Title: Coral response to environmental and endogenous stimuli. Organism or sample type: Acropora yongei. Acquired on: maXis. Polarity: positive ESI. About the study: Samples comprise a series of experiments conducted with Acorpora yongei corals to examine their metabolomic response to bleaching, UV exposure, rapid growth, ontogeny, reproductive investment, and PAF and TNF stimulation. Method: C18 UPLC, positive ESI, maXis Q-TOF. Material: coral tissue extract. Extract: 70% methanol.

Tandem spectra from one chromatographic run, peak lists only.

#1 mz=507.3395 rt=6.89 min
Tall (over 40%): 386.124	396.819	416.827	335.256	424.836	491.304	381.947	313.019	365.376	372.874

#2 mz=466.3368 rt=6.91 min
Tall (over 40%): 294.314	312.324 | Medium (10 to 40%): 295.320	392.284	155.009	464.300 | Short (up to 10%): 98.984	445.137	124.016	136.015

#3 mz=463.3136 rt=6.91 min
Tall (over 40%): 294.314 | Medium (10 to 40%): 312.326	155.014	136.933 | Short (up to 10%): 295.314	392.295	448.319	303.675	142.029	228.058

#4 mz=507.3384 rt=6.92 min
Tall (over 40%): 104.108 | Medium (10 to 40%): 184.072	167.982	105.115	274.964	495.039	294.315	210.971	391.150	396.276

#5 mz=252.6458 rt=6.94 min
Tall (over 40%): 136.934 | Medium (10 to 40%): 118.921	154.942	193.960	192.956	172.956	210.969	175.957	180.960	216.935

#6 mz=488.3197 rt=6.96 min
Tall (over 40%): 445.270	176.994 | Medium (10 to 40%): 446.276	427.261	120.967	447.276 | Short (up to 10%): 448.259	195.005	136.932	145.996

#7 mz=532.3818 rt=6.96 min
Tall (over 40%): 473.302	104.108 | Medium (10 to 40%): 474.304	429.277 | Short (up to 10%): 146.985	424.852	464.286	167.978	468.321	105.115

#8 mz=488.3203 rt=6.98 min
Tall (over 40%): 445.271	176.994 | Medium (10 to 40%): 446.276	120.968	365.308	366.146	324.956	370.841	288.027	363.151

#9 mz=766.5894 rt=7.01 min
Tall (over 40%): 184.074 | Medium (10 to 40%): 379.200	201.041	687.198	399.242	491.292	175.038	604.742	185.075	382.073

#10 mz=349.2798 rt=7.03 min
Tall (over 40%): 179.143 | Medium (10 to 40%): 123.081	180.146 | Short (up to 10%): 133.107	232.929	136.092	163.075	193.157	301.174	129.069

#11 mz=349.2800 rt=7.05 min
Tall (over 40%): 179.144	123.082 | Medium (10 to 40%): 180.146	293.211	109.065 | Short (up to 10%): 107.090	349.276	135.081	136.092	161.086

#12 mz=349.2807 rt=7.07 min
Tall (over 40%): 123.082	293.213	179.144 | Medium (10 to 40%): 124.085	137.102	233.193	109.067	294.212	121.101	111.078

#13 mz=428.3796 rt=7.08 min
Tall (over 40%): 386.405	366.322	277.171	312.894	342.040	99.083	292.919	311.295	209.193	276.897

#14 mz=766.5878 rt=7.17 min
Tall (over 40%): 184.074 | Medium (10 to 40%): 185.075	125.011	720.020 | Short (up to 10%): 374.937	603.743	766.596	288.929	176.066	645.740

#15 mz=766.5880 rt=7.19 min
Tall (over 40%): 184.075 | Medium (10 to 40%): 483.380	144.081	644.689	694.752	259.173	641.843	650.691	703.967	181.119

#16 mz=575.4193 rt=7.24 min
Tall (over 40%): 575.412 | Medium (10 to 40%): 389.305	234.901	393.867	146.986	400.288	403.247	263.131	264.131	135.003

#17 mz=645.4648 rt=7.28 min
Tall (over 40%): 645.456 | Medium (10 to 40%): 104.109	169.112	301.170	505.181 | Short (up to 10%): 391.230	216.193	334.896	603.091	252.145

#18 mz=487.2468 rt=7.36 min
Tall (over 40%): 367.196 | Medium (10 to 40%): 471.316	137.105	437.212	352.852	368.186	419.171	209.077	403.273	378.355

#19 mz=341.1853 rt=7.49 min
Tall (over 40%): 205.059	156.997	193.056	135.122	249.077 | Medium (10 to 40%): 233.087	131.089	159.011	135.051	251.102

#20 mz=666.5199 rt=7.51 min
Tall (over 40%): 184.074	649.413 | Medium (10 to 40%): 186.080	185.078	325.206	250.186	243.215	363.170	121.099	189.167

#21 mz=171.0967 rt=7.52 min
Tall (over 40%): 110.976 | Medium (10 to 40%): 119.018	153.023	132.007	105.071	107.023	136.047	147.123	130.970	151.006

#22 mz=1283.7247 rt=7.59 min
Tall (over 40%): 653.346	654.341 | Medium (10 to 40%): 655.349	655.364	1112.185	920.078	1106.670	1215.966	709.562	653.259

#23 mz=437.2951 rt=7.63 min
Tall (over 40%): 403.280 | Medium (10 to 40%): 404.291	349.206	399.250	221.112	169.045	348.856	403.140	159.119	319.177

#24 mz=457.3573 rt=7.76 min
Tall (over 40%): 457.351	295.186 | Medium (10 to 40%): 313.206	331.214	229.105	280.870	387.224	240.016	315.210	325.651

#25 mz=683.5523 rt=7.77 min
Tall (over 40%): 353.266 | Medium (10 to 40%): 354.271	355.268 | Short (up to 10%): 190.118	184.069	414.889	601.745	311.125	226.139	409.180

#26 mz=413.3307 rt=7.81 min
Tall (over 40%): 367.194 | Medium (10 to 40%): 368.205	413.327	149.005	318.867	268.923	197.053	331.216	158.111	219.951

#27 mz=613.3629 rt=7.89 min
Tall (over 40%): 149.097	554.333	319.206	553.332	121.103	171.117	225.163	211.150	195.116 | Medium (10 to 40%): 181.121

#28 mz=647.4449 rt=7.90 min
Tall (over 40%): 343.194 | Medium (10 to 40%): 344.197	361.205 | Short (up to 10%): 553.316

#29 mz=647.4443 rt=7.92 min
Tall (over 40%): 343.194 | Medium (10 to 40%): 344.201	361.204 | Short (up to 10%): 345.209	221.133	329.224	361.136	553.331	309.106	347.189

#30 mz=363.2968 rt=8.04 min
Tall (over 40%): 179.142 | Medium (10 to 40%): 123.082	180.150 | Short (up to 10%): 119.090	278.910	363.296	147.121	131.092	233.193	158.958

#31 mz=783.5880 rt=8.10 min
Tall (over 40%): 403.280	404.285 | Medium (10 to 40%): 184.080	553.264	332.942	595.302	708.700	385.266	403.386	442.927

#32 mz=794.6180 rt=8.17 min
Tall (over 40%): 184.075 | Medium (10 to 40%): 792.518	175.151	631.430	157.087	200.959	624.804	383.271	573.357	130.075

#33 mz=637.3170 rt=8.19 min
Tall (over 40%): 581.241	525.181	582.243 | Medium (10 to 40%): 637.316	583.244	345.213	393.079	635.483	337.029	413.046

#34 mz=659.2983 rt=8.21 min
Tall (over 40%): 659.289 | Medium (10 to 40%): 402.768	594.488 | Short (up to 10%): 158.976	239.135	434.860	544.866	322.277	181.100	367.193

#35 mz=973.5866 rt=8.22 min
Tall (over 40%): 659.286 | Medium (10 to 40%): 660.297	337.114	788.593	339.152	135.056	338.251	152.954	662.289	226.947

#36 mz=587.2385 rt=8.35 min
Tall (over 40%): 330.894	543.238	512.215	285.125	226.957	484.221	529.231	440.923	510.343	585.245

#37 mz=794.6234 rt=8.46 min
Tall (over 40%): 184.074 | Medium (10 to 40%): 285.229	331.234	161.132	332.225 | Short (up to 10%): 780.551	159.079	171.125	267.206	359.260

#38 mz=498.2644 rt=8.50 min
Tall (over 40%): 347.145	313.150	226.953 | Medium (10 to 40%): 361.158	341.174	342.174	266.116	331.229	133.104	170.994

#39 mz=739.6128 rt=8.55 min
Tall (over 40%): 381.294 | Medium (10 to 40%): 382.301	226.945	463.886	200.950	144.073	383.291	262.932	394.887	605.387

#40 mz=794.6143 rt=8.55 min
Tall (over 40%): 184.075 | Medium (10 to 40%): 545.224	482.369	385.281	698.244	792.583	301.204	788.548	791.578	226.954

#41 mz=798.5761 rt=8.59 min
Tall (over 40%): 184.072 | Medium (10 to 40%): 333.244	185.081	257.196	620.433	226.941	147.118	412.863	186.079	659.479

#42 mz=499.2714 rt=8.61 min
Tall (over 40%): 341.180	315.158	226.953 | Medium (10 to 40%): 219.053	361.160	343.184	342.185	316.155	158.966	333.240

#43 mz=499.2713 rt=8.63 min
Tall (over 40%): 341.179	348.159	342.182	315.163 | Medium (10 to 40%): 158.965	226.954	361.163	499.271	333.242	169.107

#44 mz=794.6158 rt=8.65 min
Tall (over 40%): 184.075 | Medium (10 to 40%): 185.077	226.955	732.520	790.588	333.248 | Short (up to 10%): 732.478	104.108	601.474	791.560

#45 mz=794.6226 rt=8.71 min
Tall (over 40%): 184.074 | Medium (10 to 40%): 605.506	158.964	293.139	792.837	98.984	285.220	790.546	163.146	382.926

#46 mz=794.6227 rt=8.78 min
Tall (over 40%): 184.074 | Medium (10 to 40%): 791.570	288.930	148.984	437.331	284.915	682.753	362.936	125.002	324.871

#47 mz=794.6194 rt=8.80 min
Tall (over 40%): 184.074 | Medium (10 to 40%): 185.075	336.938 | Short (up to 10%): 791.557	335.241	586.792	791.573	611.233	451.221	226.953

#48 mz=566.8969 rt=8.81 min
Tall (over 40%): 226.952 | Medium (10 to 40%): 158.963	264.127	265.209	410.884	327.219	341.185	207.093	362.925	303.217

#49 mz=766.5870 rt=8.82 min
Tall (over 40%): 184.073 | Short (up to 10%): 185.080	430.906	187.081	288.925	218.928	380.937	649.259

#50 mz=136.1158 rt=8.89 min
Tall (over 40%): 121.089	136.114	120.082 | Medium (10 to 40%): 106.066	119.075	134.096	118.068	122.089 | Short (up to 10%): 92.052	132.084

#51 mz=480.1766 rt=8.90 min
Tall (over 40%): 439.143	441.144	301.195 | Medium (10 to 40%): 218.886	440.150	228.883	259.152	442.141	220.886	303.187

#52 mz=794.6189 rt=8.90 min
Tall (over 40%): 184.074 | Medium (10 to 40%): 401.236	437.899	680.836 | Short (up to 10%): 226.959	294.944	791.327	586.537	430.943	125.000

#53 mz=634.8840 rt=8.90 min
Tall (over 40%): 226.952 | Medium (10 to 40%): 158.966	411.469	227.956	275.159	470.808	362.923	598.400	435.254	475.275

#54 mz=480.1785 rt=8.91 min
Tall (over 40%): 439.144	441.141 | Medium (10 to 40%): 301.199	218.890	303.190	302.203	440.149	259.152	442.141	230.884

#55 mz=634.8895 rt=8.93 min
Tall (over 40%): 226.952 | Medium (10 to 40%): 158.963	502.882	227.957	467.301	224.944	362.923	336.183	363.936	107.968

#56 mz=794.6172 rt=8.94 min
Tall (over 40%): 184.074 | Medium (10 to 40%): 791.465	792.475	185.082	186.077	197.129	794.613 | Short (up to 10%): 281.244	517.278	610.506

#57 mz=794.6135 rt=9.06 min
Tall (over 40%): 184.074 | Medium (10 to 40%): 794.608	226.952	792.455	654.831	733.492	730.525	735.472	104.105	648.495

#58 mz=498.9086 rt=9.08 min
Tall (over 40%): 226.955	158.963 | Medium (10 to 40%): 497.279	123.043	496.809	140.145	371.163	452.348	497.408	183.023

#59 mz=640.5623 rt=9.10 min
Tall (over 40%): 640.554	297.206	638.535 | Medium (10 to 40%): 500.481	262.254	286.293	151.148	295.195	151.070	135.009

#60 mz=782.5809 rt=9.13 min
Tall (over 40%): 184.072 | Medium (10 to 40%): 200.950	242.926	423.313 | Short (up to 10%): 185.076	765.566	652.823	670.809	511.945	466.873

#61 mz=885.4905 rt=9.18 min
Tall (over 40%): 817.483	818.499 | Medium (10 to 40%): 583.290	816.546	819.490	839.449	816.591	514.895	343.196	819.638

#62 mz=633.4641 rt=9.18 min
Tall (over 40%): 226.950 | Medium (10 to 40%): 159.111	109.103	199.142	215.149	239.182	129.058	121.104	430.914	223.147

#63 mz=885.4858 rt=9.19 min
Tall (over 40%): 817.493	818.503 | Medium (10 to 40%): 583.296	299.062	636.488	336.919	527.466	354.866	281.067	543.290

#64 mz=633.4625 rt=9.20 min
Tall (over 40%): 226.950	633.455 | Medium (10 to 40%): 158.964	359.262	243.214	615.422	201.162	105.072	331.226	455.267

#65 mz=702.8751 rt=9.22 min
Tall (over 40%): 226.951 | Medium (10 to 40%): 158.966	363.921	336.013	336.170	294.940	701.306	362.918	645.486	444.289

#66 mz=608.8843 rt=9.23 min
Tall (over 40%): 200.953	270.978 | Medium (10 to 40%): 336.930	226.954	209.080	136.117	409.823	607.374	240.917	227.085

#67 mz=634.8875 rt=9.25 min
Tall (over 40%): 226.952 | Medium (10 to 40%): 633.379	158.965	331.219	371.146	565.364	591.123	362.952	227.952	263.125

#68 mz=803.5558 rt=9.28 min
Tall (over 40%): 413.266 | Medium (10 to 40%): 336.927	414.267	582.774	414.220	415.213	717.736	800.576	472.927	310.935

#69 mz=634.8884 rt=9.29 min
Tall (over 40%): 226.952 | Medium (10 to 40%): 158.965	564.850	220.973	200.947	320.860	241.202	276.273	486.350	228.964

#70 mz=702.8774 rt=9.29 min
Tall (over 40%): 226.951 | Medium (10 to 40%): 362.920	158.962	430.906	295.946	362.961	457.206	363.924	237.118	227.959

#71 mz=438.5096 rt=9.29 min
Tall (over 40%): 214.260	174.954	312.875	244.925	266.283 | Medium (10 to 40%): 357.138	417.218	433.724	436.247

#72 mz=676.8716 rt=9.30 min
Tall (over 40%): 404.915 | Medium (10 to 40%): 226.950	336.925	200.944	564.325	536.785	337.936	158.963	256.151	262.916

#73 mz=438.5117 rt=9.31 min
Tall (over 40%): 276.127	391.209	186.219	282.881	436.355	134.998	271.314	385.823	371.146	365.178

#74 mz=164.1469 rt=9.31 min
Tall (over 40%): 135.104	134.099 | Medium (10 to 40%): 148.111	136.105	149.119	125.080	131.072	121.092	98.039	132.079

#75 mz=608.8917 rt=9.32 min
Tall (over 40%): 200.951 | Medium (10 to 40%): 226.955	259.192	95.092	606.407	129.990	181.097	136.052	321.209	336.925

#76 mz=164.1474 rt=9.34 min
Tall (over 40%): 135.104 | Medium (10 to 40%): 134.098	164.144	120.083	149.085	149.122	136.108	121.080	146.098 | Short (up to 10%): 133.077

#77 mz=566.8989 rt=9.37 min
Tall (over 40%): 226.951 | Medium (10 to 40%): 158.962	90.979	259.154	175.143	390.855	145.100	362.943	281.134	159.956

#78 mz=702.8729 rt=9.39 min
Tall (over 40%): 226.951 | Medium (10 to 40%): 294.939	362.928	158.962	497.318	430.908	701.370	363.933	498.918	699.437

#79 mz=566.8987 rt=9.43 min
Tall (over 40%): 226.950	158.965 | Medium (10 to 40%): 227.958	239.092	428.320	298.908	303.138	480.308	147.063	228.955

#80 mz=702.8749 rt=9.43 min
Tall (over 40%): 226.952 | Medium (10 to 40%): 362.926	366.891	227.961	193.129	226.891	349.283	432.784	90.979	430.908

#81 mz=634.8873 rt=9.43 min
Tall (over 40%): 226.953 | Medium (10 to 40%): 158.967	228.952	362.929	487.304	419.143	594.042	121.099	295.074	518.850

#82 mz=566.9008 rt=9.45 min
Tall (over 40%): 226.953	158.965 | Medium (10 to 40%): 348.971	254.199	276.892	309.337	497.283	294.923	488.341 | Short (up to 10%): 565.370

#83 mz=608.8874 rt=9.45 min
Tall (over 40%): 200.953 | Medium (10 to 40%): 268.932	336.923	203.957	184.891	288.865	267.196	158.958	135.004	270.979

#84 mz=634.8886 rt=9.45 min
Tall (over 40%): 226.951 | Medium (10 to 40%): 158.966	235.124	142.072	298.919	321.156	208.105	275.113	362.921 | Short (up to 10%): 320.867

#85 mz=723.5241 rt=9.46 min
Tall (over 40%): 244.984	243.941	189.054	420.897	285.092	279.222	472.909	418.382	226.956	158.957

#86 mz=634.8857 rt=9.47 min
Tall (over 40%): 226.952 | Medium (10 to 40%): 158.965	227.956	236.934	311.897 | Short (up to 10%): 159.973	312.949	151.074	569.214	361.253

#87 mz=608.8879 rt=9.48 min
Tall (over 40%): 200.954 | Medium (10 to 40%): 226.955	265.961	158.961	271.035	320.183	522.773	143.086	606.347	605.397

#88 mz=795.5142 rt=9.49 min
Tall (over 40%): 184.074 | Medium (10 to 40%): 186.084	592.535	185.079	496.290	441.299	226.948	746.882	137.106	413.269

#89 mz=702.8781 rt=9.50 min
Tall (over 40%): 226.952 | Medium (10 to 40%): 362.929	294.937	227.957	430.912	522.815	294.963	571.335	445.184	270.983

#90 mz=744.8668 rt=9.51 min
Tall (over 40%): 184.076	336.926	200.950 | Medium (10 to 40%): 404.918	405.921	158.967	294.941	611.249	117.093	311.192

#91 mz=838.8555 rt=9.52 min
Tall (over 40%): 362.922	430.912	226.952 | Medium (10 to 40%): 769.505	294.943	498.903	567.906	158.966	149.937	519.181

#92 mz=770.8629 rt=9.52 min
Tall (over 40%): 226.953	184.073 | Medium (10 to 40%): 430.916	158.967	362.927	294.935	185.079	185.102	228.934	283.210

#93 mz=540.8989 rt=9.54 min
Tall (over 40%): 200.952 | Medium (10 to 40%): 135.005	537.826	158.964	255.131	182.080	337.155 | Short (up to 10%): 310.926	538.596	129.980

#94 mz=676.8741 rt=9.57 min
Tall (over 40%): 200.955	336.926 | Medium (10 to 40%): 226.951	129.994	617.495	642.426	200.982	158.963	128.954	542.776

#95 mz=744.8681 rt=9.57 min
Tall (over 40%): 184.074	226.950 | Medium (10 to 40%): 336.935	200.950	472.914	617.471	125.003	401.936	420.902	483.391

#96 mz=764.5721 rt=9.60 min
Tall (over 40%): 184.075 | Medium (10 to 40%): 705.466	226.960	216.922	764.563	218.927	185.080	201.951	352.886	146.981

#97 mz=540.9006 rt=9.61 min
Tall (over 40%): 200.953 | Medium (10 to 40%): 270.972	380.871	223.091	176.082	226.952	158.963	472.805	218.913	265.264

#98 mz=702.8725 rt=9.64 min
Tall (over 40%): 226.950 | Medium (10 to 40%): 362.921	317.210	294.939 | Short (up to 10%): 158.986	118.974	218.928	526.790	202.958	363.944

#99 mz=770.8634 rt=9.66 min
Tall (over 40%): 362.928	184.072	226.951	294.941	430.910 | Medium (10 to 40%): 158.965	364.912	431.923	441.295	503.261

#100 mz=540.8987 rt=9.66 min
Tall (over 40%): 200.955 | Medium (10 to 40%): 201.947	135.008	441.321	226.950	299.180	158.969	324.123	539.223	129.986
